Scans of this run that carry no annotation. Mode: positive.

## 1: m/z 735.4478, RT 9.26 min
185.967|51; 301.148|124; 457.265|999; 458.272|126; 577.552|64; 583.367|77; 631.489|65; 639.650|66; 653.660|51; 661.474|295; 662.578|110; 674.735|102; 675.413|76; 679.492|50

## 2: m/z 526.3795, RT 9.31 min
184.049|425; 185.029|122; 186.036|36; 506.474|36; 507.431|999; 508.433|733

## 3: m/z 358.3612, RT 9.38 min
102.116|74; 106.064|64; 245.162|36; 268.280|381; 270.252|43; 297.302|276; 302.282|49; 313.364|137; 314.285|84; 326.395|41; 339.410|999; 340.356|955; 341.310|55

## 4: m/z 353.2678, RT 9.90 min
90.048|10; 128.954|12; 134.838|11; 175.785|12; 205.261|12; 353.268|999

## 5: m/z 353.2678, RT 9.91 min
109.147|274; 171.150|195; 174.087|211; 181.224|237; 237.294|373; 251.287|181; 261.257|665; 270.803|375; 279.744|434; 293.284|521; 294.330|409; 294.966|301; 308.255|263; 335.262|999

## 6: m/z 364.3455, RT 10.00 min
253.280|72; 254.285|230; 270.294|35; 271.275|220; 272.301|999; 289.315|65; 290.291|689; 344.370|23; 345.369|152; 346.362|578

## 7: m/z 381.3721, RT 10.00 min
102.932|572; 110.958|519; 128.954|999; 259.106|668; 278.096|544; 357.438|592; 379.655|554

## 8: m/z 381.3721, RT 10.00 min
209.168|43; 278.300|44; 299.046|34; 307.178|33; 309.351|72; 317.960|53; 321.237|83; 323.312|74; 324.261|39; 335.321|47; 346.381|310; 349.248|34; 363.226|424; 364.332|999

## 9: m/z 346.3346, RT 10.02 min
83.074|42; 95.133|50; 96.075|54; 121.108|115; 135.067|105; 149.104|63; 172.177|40; 253.274|159; 254.295|382; 270.310|42; 271.314|313; 272.288|999; 290.275|120; 328.323|87

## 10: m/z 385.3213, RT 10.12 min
324.029|24; 324.328|952; 328.176|21; 385.321|999

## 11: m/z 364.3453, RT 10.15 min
248.196|24; 253.273|74; 254.310|219; 272.304|999; 290.304|727; 345.336|186; 346.356|590; 347.211|23

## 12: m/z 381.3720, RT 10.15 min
188.784|802; 298.953|786; 324.054|999; 345.960|808

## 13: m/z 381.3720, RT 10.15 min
179.111|216; 211.240|237; 251.251|250; 281.297|397; 289.327|999; 293.356|363; 297.107|268; 299.189|358; 321.197|416; 321.840|287; 323.103|834; 345.386|641; 346.311|477; 351.099|556

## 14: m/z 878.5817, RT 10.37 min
527.313|142; 583.363|90; 637.206|317; 675.443|177; 691.764|110; 693.146|732; 731.429|821; 747.528|128; 748.703|370; 749.332|999; 787.563|147; 796.314|106; 805.415|106; 843.532|195

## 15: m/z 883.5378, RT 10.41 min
539.188|42; 575.254|70; 582.366|45; 583.561|36; 605.331|999; 606.330|156; 606.931|39; 615.280|49; 619.355|42; 631.629|127; 661.427|535; 662.398|64; 801.126|80; 809.524|39

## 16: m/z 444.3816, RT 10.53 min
177.045|186; 286.260|85; 301.325|101; 315.222|111; 319.226|109; 339.329|113; 356.335|78; 382.981|198; 384.217|176; 386.291|396; 414.234|183; 427.195|999; 428.228|119; 429.176|90

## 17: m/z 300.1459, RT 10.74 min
96.914|8; 111.928|8; 119.906|7; 123.933|7; 167.084|7; 188.045|7; 198.158|7; 205.996|7; 225.072|7; 252.187|11; 268.267|28; 269.270|19; 282.281|12; 300.146|999

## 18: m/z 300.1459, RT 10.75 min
85.073|105; 123.047|35; 137.080|33; 139.117|110; 179.203|138; 239.300|52; 240.186|113; 254.211|138; 265.179|35; 268.281|999; 269.289|166; 281.284|76; 283.237|664; 285.098|94

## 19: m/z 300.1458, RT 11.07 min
223.061|5; 247.170|5; 268.264|12; 282.243|6; 300.146|999

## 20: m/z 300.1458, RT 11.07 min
88.113|42; 131.165|90; 199.109|59; 225.134|39; 226.187|25; 227.180|81; 228.291|71; 271.330|34; 281.256|47; 282.351|999; 283.233|839

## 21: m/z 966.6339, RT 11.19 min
395.177|273; 639.588|228; 659.973|272; 826.488|256; 837.522|329; 841.707|299; 848.897|227; 875.679|292; 884.589|443; 891.711|295; 897.834|311; 903.544|210; 931.763|999; 949.516|332

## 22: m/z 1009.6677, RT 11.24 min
821.372|592; 845.344|334; 870.182|493; 924.887|714; 927.456|851; 936.613|344; 951.581|370; 965.718|483; 966.705|563; 968.584|645; 973.683|379; 990.156|402; 991.999|667; 992.875|999

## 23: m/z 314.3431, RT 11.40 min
96.016|54; 109.146|65; 126.161|57; 213.091|51; 226.143|116; 229.013|43; 240.273|101; 261.313|139; 270.131|71; 271.316|65; 278.295|85; 287.285|124; 296.323|999; 297.369|174

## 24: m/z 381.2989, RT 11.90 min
380.266|15; 380.280|10; 380.312|14; 380.352|999; 381.212|7; 381.260|10; 381.301|458; 381.356|265

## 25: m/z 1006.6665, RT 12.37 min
599.352|140; 653.335|150; 691.313|100; 708.126|126; 709.224|504; 731.487|162; 747.404|155; 763.541|83; 765.168|999; 766.758|48; 803.370|162; 820.485|222; 821.462|776; 877.622|61

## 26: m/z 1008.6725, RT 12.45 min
675.250|329; 709.111|299; 710.089|281; 711.276|696; 731.445|303; 733.261|356; 765.308|240; 766.406|756; 767.434|999; 822.568|738; 823.487|940; 879.254|241; 919.761|217; 926.451|258

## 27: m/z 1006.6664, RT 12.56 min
652.126|233; 653.146|213; 708.027|291; 709.290|977; 764.560|332; 765.495|999; 803.021|262; 803.649|189; 819.794|261; 820.898|436; 864.590|280; 866.985|227; 924.587|495; 946.483|248

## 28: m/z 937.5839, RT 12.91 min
259.163|12; 301.166|6; 629.340|17; 637.487|116; 659.448|161; 661.420|25; 937.598|999

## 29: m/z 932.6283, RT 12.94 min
605.862|378; 614.665|275; 657.571|243; 672.622|999; 703.744|591; 789.615|544; 812.801|445; 824.619|318; 848.348|247; 864.304|242; 870.017|260; 872.316|381; 876.623|448; 914.691|253

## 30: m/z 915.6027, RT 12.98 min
309.345|212; 329.126|363; 531.398|485; 545.373|221; 561.602|452; 578.699|645; 635.348|192; 647.544|276; 697.428|242; 771.362|999; 830.417|728; 833.380|606; 855.452|602; 857.562|531

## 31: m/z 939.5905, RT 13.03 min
630.458|60; 631.477|123; 637.535|72; 638.502|157; 639.529|164; 659.465|83; 660.462|292; 661.485|999; 662.467|64

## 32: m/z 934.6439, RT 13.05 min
527.298|227; 637.108|179; 639.547|120; 675.650|154; 693.255|643; 731.543|786; 748.139|343; 749.346|999; 787.539|256; 805.274|194; 860.668|125; 861.642|181; 876.574|163; 899.760|408

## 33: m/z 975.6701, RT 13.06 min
287.076|348; 349.896|349; 589.557|132; 693.215|123; 749.803|219; 785.519|152; 873.047|225; 879.260|136; 890.290|321; 893.354|129; 915.731|999; 939.962|175; 941.033|348; 958.119|364

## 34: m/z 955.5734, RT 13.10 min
676.936|189; 677.560|365; 695.349|706; 733.444|176; 737.496|175; 835.536|182; 841.453|170; 873.334|186; 895.636|276; 898.549|416; 899.624|999; 925.594|414; 927.608|200; 937.803|294

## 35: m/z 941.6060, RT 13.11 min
631.431|44; 632.468|108; 633.531|42; 640.489|44; 661.460|374; 662.481|999; 663.450|355

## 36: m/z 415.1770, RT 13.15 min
107.055|805; 148.990|167; 159.073|613; 161.046|143; 171.088|131; 189.080|132; 201.077|408; 213.067|168; 219.109|472; 231.175|388; 249.100|838; 267.195|124; 309.186|999; 397.349|105

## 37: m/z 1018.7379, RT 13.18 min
483.429|63; 528.438|65; 579.450|69; 639.662|102; 677.420|91; 678.828|59; 740.481|102; 742.475|57; 749.501|217; 777.665|71; 832.185|62; 926.493|200; 955.759|999; 961.644|86

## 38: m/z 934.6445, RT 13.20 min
527.316|235; 637.381|122; 692.659|106; 693.379|369; 731.433|504; 747.431|93; 748.390|242; 749.469|999; 787.573|174; 804.902|158; 805.564|132; 843.536|81; 860.992|81; 899.666|277

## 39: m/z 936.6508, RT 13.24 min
528.501|204; 620.373|188; 659.486|617; 661.483|242; 694.285|290; 695.211|298; 732.406|237; 733.522|391; 749.308|234; 750.300|694; 751.380|999; 807.281|328; 863.393|271; 901.644|548

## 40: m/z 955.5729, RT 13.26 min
286.920|24; 458.150|21; 661.559|20; 677.484|67; 695.425|26; 733.659|23; 797.914|22; 843.504|202; 873.336|21; 895.665|28; 898.591|154; 899.536|999; 900.248|39; 925.569|44

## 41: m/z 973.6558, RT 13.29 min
349.029|433; 625.388|308; 811.524|682; 825.579|332; 888.468|571; 891.413|639; 912.651|264; 913.462|630; 915.664|999; 917.568|300; 937.438|692; 940.773|326; 955.610|326; 956.787|357

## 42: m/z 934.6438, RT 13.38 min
299.355|196; 583.306|227; 691.813|269; 693.137|250; 730.948|245; 758.848|331; 816.568|218; 852.617|407; 874.497|999; 893.110|281; 899.466|215; 902.570|555; 917.470|414; 934.642|463

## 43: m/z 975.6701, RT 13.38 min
441.132|657; 474.407|905; 669.753|566; 731.289|565; 778.671|614; 857.494|654; 889.705|526; 913.378|574; 915.435|617; 916.458|726; 917.612|873; 919.624|976; 934.767|999; 957.783|901

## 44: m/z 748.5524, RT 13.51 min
184.005|824; 378.294|32; 476.341|320; 494.310|602; 494.979|26; 504.462|313; 522.328|999; 522.937|31; 543.545|27; 729.610|23; 730.638|208; 731.468|49; 748.552|47

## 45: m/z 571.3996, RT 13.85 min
165.203|342; 202.996|311; 225.216|384; 371.251|461; 397.282|309; 399.171|477; 407.189|265; 436.788|444; 484.323|297; 513.328|393; 552.811|352; 553.616|702; 554.428|999; 562.601|342

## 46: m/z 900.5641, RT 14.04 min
293.018|188; 698.333|206; 721.446|361; 765.352|385; 782.415|163; 813.503|437; 815.619|191; 818.610|532; 840.546|960; 842.629|831; 848.870|216; 854.762|186; 882.269|308; 883.526|999

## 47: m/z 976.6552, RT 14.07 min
457.242|277; 513.316|114; 563.333|70; 569.406|142; 619.375|49; 622.004|233; 623.125|999; 677.546|55; 678.447|158; 679.241|486; 681.295|60; 734.263|46; 735.219|195; 791.263|47

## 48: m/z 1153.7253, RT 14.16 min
520.744|207; 807.366|350; 814.484|322; 819.662|215; 936.901|308; 986.678|284; 1007.460|250; 1039.322|333; 1083.974|329; 1093.893|619; 1105.703|236; 1109.778|999; 1117.957|253; 1135.905|468

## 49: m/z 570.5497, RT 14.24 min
121.029|56; 135.110|70; 137.052|83; 149.113|91; 151.047|42; 158.174|38; 225.148|470; 254.317|192; 272.264|999; 328.346|173; 371.280|60; 496.473|125; 552.167|54; 553.299|223

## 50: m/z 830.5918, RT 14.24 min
283.168|541; 505.275|280; 524.489|313; 570.587|832; 571.797|583; 643.725|437; 645.664|999; 743.545|472; 757.368|494; 769.968|312; 770.683|282; 772.600|434; 812.782|547; 814.431|305

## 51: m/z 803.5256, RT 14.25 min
184.049|63; 291.263|41; 293.152|200; 311.164|227; 339.253|537; 385.275|379; 465.185|49; 475.278|106; 503.325|54; 529.420|40; 649.453|85; 711.479|56; 721.289|41; 785.542|999

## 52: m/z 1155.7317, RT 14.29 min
473.393|79; 605.559|179; 883.588|93; 900.970|130; 939.360|126; 1013.688|82; 1028.903|88; 1068.960|117; 1073.641|170; 1099.617|173; 1125.192|91; 1127.752|182; 1137.612|144; 1155.733|999

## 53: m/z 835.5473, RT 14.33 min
120.967|89; 168.028|223; 225.222|22; 266.005|999; 272.297|24; 570.550|296; 592.531|54

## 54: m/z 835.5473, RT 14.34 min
265.949|999; 569.962|46; 570.634|492; 592.622|45; 689.554|25; 690.471|188; 736.728|22; 737.634|122

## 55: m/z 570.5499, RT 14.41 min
121.133|36; 123.081|106; 135.101|131; 149.099|59; 153.063|36; 207.159|45; 225.143|491; 271.251|41; 272.325|999; 328.379|100; 371.336|35; 496.562|139; 552.545|39; 553.528|76

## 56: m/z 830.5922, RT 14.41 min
570.633|777; 571.653|885; 645.502|885; 688.561|170; 743.546|231; 745.217|307; 748.607|288; 770.455|557; 771.470|991; 772.629|999; 773.535|314; 799.855|209; 812.790|600; 813.636|298

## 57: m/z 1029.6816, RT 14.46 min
343.223|363; 741.641|432; 751.522|999; 760.075|527; 807.575|381; 846.958|377; 857.455|562; 880.801|365; 921.776|469; 944.487|356; 948.145|366; 955.589|450; 972.256|683; 986.246|360

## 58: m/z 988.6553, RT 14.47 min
469.170|345; 525.236|160; 563.271|107; 581.297|206; 619.338|48; 633.035|64; 634.053|182; 635.138|999; 690.191|133; 691.120|554; 731.507|45; 746.488|52; 747.215|177; 803.274|45

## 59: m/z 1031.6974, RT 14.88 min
412.769|618; 457.681|275; 693.341|289; 873.026|321; 920.643|295; 943.599|497; 946.395|461; 949.581|281; 971.600|999; 973.284|414; 974.261|257; 979.458|376; 1013.285|770; 1014.763|363

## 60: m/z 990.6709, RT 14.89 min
471.235|483; 527.316|275; 563.271|95; 583.356|380; 635.395|126; 636.612|469; 637.301|999; 675.433|85; 691.948|219; 692.590|123; 693.212|726; 731.487|94; 748.366|151; 749.292|283

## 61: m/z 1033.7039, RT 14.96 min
739.619|432; 750.071|854; 843.468|897; 871.668|601; 879.670|681; 882.969|995; 899.962|775; 903.711|627; 950.532|454; 970.824|803; 973.519|986; 1010.173|631; 1015.871|474; 1016.607|999

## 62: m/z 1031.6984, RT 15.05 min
309.185|200; 559.610|360; 573.344|260; 703.375|318; 728.994|269; 855.621|395; 880.613|506; 902.621|287; 906.540|200; 958.914|224; 971.630|999; 1001.226|411; 1002.735|261; 1012.248|303

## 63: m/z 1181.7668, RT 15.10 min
455.190|932; 730.726|999; 759.521|493; 897.712|744; 903.175|772; 904.569|870; 1039.602|625; 1061.388|528; 1069.938|467; 1074.533|456; 1096.621|700; 1098.601|508; 1107.857|503; 1125.934|569

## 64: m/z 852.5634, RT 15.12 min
125.001|26; 163.200|25; 184.043|25; 184.074|999; 286.992|266; 302.208|25; 383.004|26; 438.317|25; 446.498|25; 620.070|28; 642.274|25; 665.235|29; 765.457|88; 770.981|27

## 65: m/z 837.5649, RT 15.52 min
265.936|86; 381.346|107; 577.642|233; 651.598|87; 652.691|999; 739.677|142; 751.875|203; 755.951|136; 777.639|313; 778.566|153; 779.799|113; 793.315|116; 819.834|135; 820.673|167

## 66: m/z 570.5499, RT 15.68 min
121.046|49; 125.142|26; 135.064|110; 137.096|37; 149.194|67; 151.172|49; 158.192|43; 207.192|49; 225.199|437; 272.300|999; 328.352|116; 496.590|122; 514.503|37; 553.479|30

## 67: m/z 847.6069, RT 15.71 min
459.297|345; 509.364|999; 604.672|295; 662.695|274; 719.980|202; 735.675|322; 746.752|212; 761.654|249; 765.375|252; 773.810|347; 787.436|220; 789.643|413; 829.674|545; 830.677|279

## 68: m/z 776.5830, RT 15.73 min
184.047|409; 504.389|509; 522.364|999; 522.969|40; 593.532|26; 717.470|131; 758.613|93

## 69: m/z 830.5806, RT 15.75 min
184.075|92; 523.603|91; 570.586|220; 571.497|161; 588.512|84; 645.565|80; 742.502|81; 743.624|999; 744.686|119; 748.465|95; 749.582|89; 771.673|257; 812.617|126; 813.521|94

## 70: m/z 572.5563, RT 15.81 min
123.075|79; 135.085|131; 150.107|83; 151.152|79; 225.181|462; 226.170|383; 254.242|189; 255.254|197; 272.239|751; 273.274|999; 274.272|228; 328.286|86; 329.339|133; 497.471|181

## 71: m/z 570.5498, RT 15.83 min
121.057|62; 123.049|57; 135.103|119; 137.085|50; 149.106|75; 158.168|44; 163.146|40; 172.205|38; 207.162|39; 225.161|459; 254.282|241; 272.293|999; 328.322|131; 496.525|98

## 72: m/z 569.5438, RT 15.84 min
95.086|169; 112.120|76; 144.011|65; 155.114|68; 228.798|66; 271.292|214; 271.720|63; 277.828|71; 286.921|65; 367.981|72; 379.383|73; 395.033|62; 415.167|69; 569.544|999

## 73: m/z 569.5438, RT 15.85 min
121.059|50; 123.111|52; 135.127|82; 137.143|57; 149.149|93; 151.169|31; 153.122|27; 225.180|504; 253.259|210; 271.243|999; 283.244|35; 495.537|68; 513.553|36

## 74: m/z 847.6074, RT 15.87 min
222.001|447; 283.016|310; 461.346|159; 462.440|143; 505.999|191; 509.389|145; 565.421|148; 570.383|177; 572.765|149; 648.660|149; 788.703|195; 789.488|999; 829.433|220; 830.633|154

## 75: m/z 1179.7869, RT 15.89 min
388.984|479; 453.296|893; 551.006|353; 609.050|355; 788.605|459; 818.891|418; 825.404|876; 841.444|456; 873.494|493; 874.612|999; 875.694|578; 876.702|357; 888.827|360; 1061.615|704

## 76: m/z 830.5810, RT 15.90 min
184.189|122; 265.962|80; 570.553|591; 571.548|80; 575.687|109; 645.863|71; 703.018|79; 743.551|999; 744.433|92; 749.382|87; 771.408|233; 772.631|533; 811.638|122; 812.820|205

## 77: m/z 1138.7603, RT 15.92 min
563.298|335; 619.348|351; 675.451|502; 727.934|64; 728.694|250; 729.332|682; 731.486|592; 785.021|999; 787.564|149; 839.426|99; 840.765|410; 841.531|308; 843.636|119; 897.257|250

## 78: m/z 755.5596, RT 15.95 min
95.087|51; 121.102|27; 123.118|29; 184.074|606; 185.079|82; 225.223|107; 272.299|60; 299.261|29; 346.338|44; 359.332|41; 481.424|27; 570.550|999; 600.347|27; 681.201|29

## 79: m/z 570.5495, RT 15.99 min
121.123|35; 123.141|55; 135.161|104; 137.146|45; 149.087|37; 158.164|36; 172.890|36; 207.221|35; 225.274|347; 272.291|999; 328.352|123; 496.493|105; 514.507|32; 553.216|39

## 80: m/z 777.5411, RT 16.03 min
110.022|30; 120.967|119; 184.074|50; 207.999|999; 272.298|21; 570.550|272; 592.532|96

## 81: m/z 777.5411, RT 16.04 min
184.085|41; 207.984|999; 461.331|46; 535.384|23; 569.737|37; 570.604|712; 592.607|314; 610.640|54; 678.639|34; 679.643|306; 689.618|66; 690.577|777; 717.591|56; 718.464|27

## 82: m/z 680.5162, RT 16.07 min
184.074|999; 185.078|280; 186.079|135

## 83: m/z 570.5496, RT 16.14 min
121.097|48; 123.078|54; 125.141|26; 135.065|100; 149.108|75; 153.199|28; 158.171|44; 163.211|32; 207.164|43; 225.212|485; 254.304|205; 272.324|999; 328.350|125; 496.577|117

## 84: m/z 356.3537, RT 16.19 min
86.115|30; 106.115|40; 249.082|107; 282.316|35; 338.388|999; 339.360|115; 347.387|21; 356.357|798

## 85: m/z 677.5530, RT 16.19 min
184.074|999; 185.078|291; 186.079|115

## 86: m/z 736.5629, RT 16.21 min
184.086|594; 302.176|41; 462.394|40; 481.482|49; 495.032|37; 551.720|110; 595.570|902; 649.344|76; 678.476|999; 692.450|38; 701.680|86; 718.662|947; 719.624|244; 728.943|48

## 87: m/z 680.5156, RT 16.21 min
184.054|23; 184.074|999; 185.078|287; 186.079|137

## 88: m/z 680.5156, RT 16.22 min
184.042|999; 185.030|284; 186.017|103

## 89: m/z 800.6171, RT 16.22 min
146.982|533; 184.074|241; 459.253|52; 460.255|93; 461.259|66; 470.269|45; 513.246|61; 570.550|55; 595.475|254; 616.508|22; 617.456|999; 712.490|190; 713.495|274; 741.449|146

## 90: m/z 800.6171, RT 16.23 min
231.093|23; 459.296|43; 460.324|101; 461.339|43; 570.636|58; 617.539|132; 712.555|181; 713.594|110; 741.466|999; 742.173|49

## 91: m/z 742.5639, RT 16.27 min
184.077|999; 211.098|47; 403.311|41; 421.217|37; 455.409|38; 535.706|43; 570.690|131; 606.010|41; 618.610|390; 644.843|37; 666.892|52; 683.490|66; 687.037|51; 724.583|58

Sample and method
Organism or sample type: Homo sapiens
Mass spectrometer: LTQ Orbitrap Velos
Treatment: viral protein orf7b plasmid
Time: 48 h
Material: cells
Strain: HEK293T
Data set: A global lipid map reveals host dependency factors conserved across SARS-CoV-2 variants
